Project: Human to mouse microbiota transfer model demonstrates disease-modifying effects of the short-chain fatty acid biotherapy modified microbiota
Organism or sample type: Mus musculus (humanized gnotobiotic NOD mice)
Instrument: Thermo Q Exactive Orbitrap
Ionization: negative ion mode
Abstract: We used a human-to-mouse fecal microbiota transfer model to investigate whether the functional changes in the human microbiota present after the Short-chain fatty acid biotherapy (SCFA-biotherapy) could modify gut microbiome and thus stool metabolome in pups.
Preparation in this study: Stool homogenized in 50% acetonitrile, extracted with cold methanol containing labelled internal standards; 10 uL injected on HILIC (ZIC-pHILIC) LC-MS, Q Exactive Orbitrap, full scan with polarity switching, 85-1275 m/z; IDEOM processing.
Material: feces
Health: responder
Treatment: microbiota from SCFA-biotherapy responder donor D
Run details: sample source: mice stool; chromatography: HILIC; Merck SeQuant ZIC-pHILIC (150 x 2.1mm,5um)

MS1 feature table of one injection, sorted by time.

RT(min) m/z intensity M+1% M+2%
12.03 252.048 3.6e5 - -
12.05 258.098 7.6e5 - -
12.05 135.045 5.9e5 - -
12.05 257.102 4.6e5 - -
12.05 415.184 4.5e5 - -
12.05 304.041 4.4e5 - -
12.06 205.035 9.6e5 - -
12.06 215.140 4.1e5 - -
12.06 102.056 3.6e5 - -
12.08 173.082 1.9e6 - -
12.08 215.092 1.6e6 - -
12.08 361.127 4.9e5 - -
12.08 162.077 3.9e5 - -
12.09 187.061 5.5e5 - -
12.09 316.115 4.2e5 - -
12.09 208.060 4.1e5 - -
12.11 243.124 1.3e6 - -
12.11 186.077 7.3e5 - -
12.11 149.056 3.6e5 - -
12.12 147.066 6.8e5 - -
12.12 399.151 5.1e5 - -
12.12 258.182 3.2e5 - -
12.14 255.135 3.1e6 17 -
12.14 244.046 1.9e6 - -
12.14 162.031 1.2e6 - -
12.14 149.065 7.6e5 - -
12.14 149.033 6.0e5 - -
12.14 233.028 4.7e5 - -
12.14 290.143 3.4e5 - -
12.14 161.009 3.2e5 - -
12.14 334.113 3.1e5 - -
12.15 277.116 7.6e5 - -
12.15 370.135 3.6e5 - -
12.15 206.067 3.2e5 - -
12.15 185.057 3.1e5 - -
12.17 372.026 1.2e6 25 -
12.17 301.104 6.8e5 - -
12.17 277.073 3.4e5 - -
12.18 244.094 7.5e5 - -
12.18 149.029 3.5e5 - -
12.20 203.092 2.8e6 - -
12.20 171.027 1.1e6 - -
12.20 211.020 4.4e5 - -
12.21 128.072 1.7e6 - -
12.21 207.051 9.2e5 - -
12.21 190.054 9.0e5 - -
12.21 222.098 8.6e5 - -
12.21 383.025 6.0e5 - -
12.21 299.100 5.5e5 - -
12.21 237.088 5.2e5 - -
12.21 308.100 3.9e5 - -
12.21 192.042 3.4e5 - -
12.23 218.994 6.8e5 - -
12.23 240.087 4.5e5 - -
12.23 378.885 3.7e5 - -
12.23 111.020 3.4e5 - -
12.23 258.987 2.9e5 - -
12.25 389.057 2.7e6 14 -
12.25 145.062 7.5e5 - -
12.25 189.943 5.5e5 - -
12.25 202.083 3.2e5 - -
12.26 345.080 4.8e5 - -
12.26 276.992 3.8e5 - -
12.26 346.126 3.0e5 - -
12.28 431.024 1.8e6 20 -
12.28 381.028 9.3e5 - -
12.28 328.116 6.3e5 - -
12.28 219.051 5.6e5 - -
12.28 293.088 5.4e5 - -
12.28 536.988 5.4e5 - -
12.28 385.092 4.8e5 - -
12.28 386.240 3.4e5 - -
12.28 204.096 3.3e5 - -
12.29 569.114 1.0e6 29 -
12.29 231.049 8.0e5 - -
12.29 316.066 8.0e5 - -
12.29 176.056 6.0e5 - -
12.29 284.055 6.0e5 - -
12.29 195.030 5.6e5 - -
12.29 268.013 4.7e5 - -
12.29 385.024 4.4e5 - -
12.29 188.093 4.4e5 - -
12.29 246.109 3.1e5 - -
12.31 239.115 8.9e5 - -
12.31 397.161 8.6e5 - -
12.31 295.088 6.9e5 - -
12.31 356.904 4.6e5 - -
12.31 201.052 4.3e5 - -
12.31 411.041 4.0e5 - -
12.31 326.088 3.9e5 - -
12.31 152.002 3.0e5 - -
12.32 275.077 2.6e6 10 -
12.32 117.075 1.3e6 - -
12.32 471.016 7.8e5 - -
12.32 204.051 6.1e5 - -
12.32 372.224 4.2e5 - -
12.32 315.119 3.0e5 - -
12.34 511.085 2.3e6 24 -
12.34 216.099 1.2e6 - -
12.34 205.083 6.6e5 - -
12.34 181.017 6.0e5 - -
12.34 259.071 5.8e5 - -
12.35 258.061 5.5e5 - -
12.35 233.078 4.1e5 - -
12.35 261.097 3.6e5 - -
12.35 271.042 3.2e5 - -
12.35 232.966 3.0e5 - -
12.37 254.078 1.2e6 - -
12.37 533.067 6.2e5 - -
12.37 387.141 5.9e5 - -
12.37 152.986 3.9e5 - -
12.37 555.048 3.3e5 - -
12.37 219.032 3.1e5 - -
12.37 461.187 3.0e5 - -
12.38 255.039 8.1e5 - -
12.38 211.071 3.5e5 - -
12.40 128.035 1.8e6 - -
12.40 122.085 1.6e6 - -
12.40 160.061 1.5e6 - -
12.40 244.020 6.9e5 - -
12.40 185.093 3.5e5 - -
12.40 209.046 3.1e5 - -
12.41 263.056 1.5e6 30 -
12.41 289.105 6.1e5 - -
12.41 201.039 5.1e5 - -
12.41 276.060 4.2e5 - -
12.41 338.109 3.9e5 - -
12.41 209.012 3.4e5 - -
12.43 282.060 5.2e5 - -
12.43 334.052 4.3e5 - -
12.43 396.052 4.0e5 - -
12.43 223.082 3.6e5 - -
12.43 418.146 3.2e5 - -
12.43 305.050 2.9e5 - -
12.44 187.109 2.4e6 - -
12.44 401.168 1.1e6 28 -
12.44 423.149 3.0e5 - -
12.44 180.926 2.9e5 - -
12.46 283.068 5.6e5 - -
12.46 209.090 4.9e5 - -
12.47 172.024 3.3e5 - -
12.47 185.971 3.1e5 - -
12.49 150.042 1.2e6 - -
12.49 145.983 1.0e6 - -
12.49 484.849 3.1e5 - -
12.49 308.024 3.0e5 - -
12.50 233.103 1.6e6 - -
12.50 245.067 1.2e6 - -
12.50 320.099 1.0e6 - -
12.50 278.088 6.4e5 - -
12.52 185.012 2.1e6 - -
12.52 242.114 7.6e5 - -
12.52 203.997 4.8e5 - -
12.52 144.103 3.4e5 - -
12.53 321.081 3.9e5 - -
12.53 346.178 3.2e5 - -
12.53 332.110 3.2e5 - -
12.55 191.020 1.4e6 - -
12.55 228.099 1.4e6 - -
12.55 312.914 1.4e6 - -
12.55 136.088 1.0e6 - -
12.55 227.005 6.4e5 - -
12.55 239.103 4.6e5 - -
12.55 174.041 3.6e5 - -
12.55 197.056 3.5e5 - -
12.55 240.976 3.1e5 - -
12.56 180.078 2.1e6 13 -
12.56 144.958 6.6e5 - -
12.56 354.969 5.4e5 - -
12.56 312.193 4.9e5 - -
12.56 470.265 4.9e5 - -
12.56 217.119 4.4e5 - -
12.56 159.041 4.1e5 - -
12.56 364.116 3.8e5 - -
12.56 250.081 3.8e5 - -
12.56 226.993 3.4e5 - -
12.56 267.052 3.1e5 - -
12.58 200.068 2.4e6 - -
12.58 201.077 9.2e5 - -
12.58 223.044 7.0e5 - -
12.58 296.100 5.3e5 - -
12.58 200.984 4.6e5 - -
12.58 325.101 3.6e5 - -
12.58 314.086 3.0e5 - -
12.59 249.005 1.5e6 - -
12.59 202.060 8.1e5 - -
12.59 277.087 4.2e5 - -
12.59 252.087 3.8e5 - -
12.59 377.156 3.1e5 - -
12.59 210.078 3.0e5 - -
12.61 158.082 1.9e6 9 -
12.61 289.140 7.6e5 - -
12.61 300.120 5.9e5 - -
12.61 314.070 5.2e5 - -
12.61 242.052 5.1e5 - -
12.61 96.988 4.9e5 - -
12.61 182.013 4.2e5 - -
12.61 303.071 4.1e5 - -
12.61 155.035 4.0e5 - -
12.61 230.022 3.3e5 - -
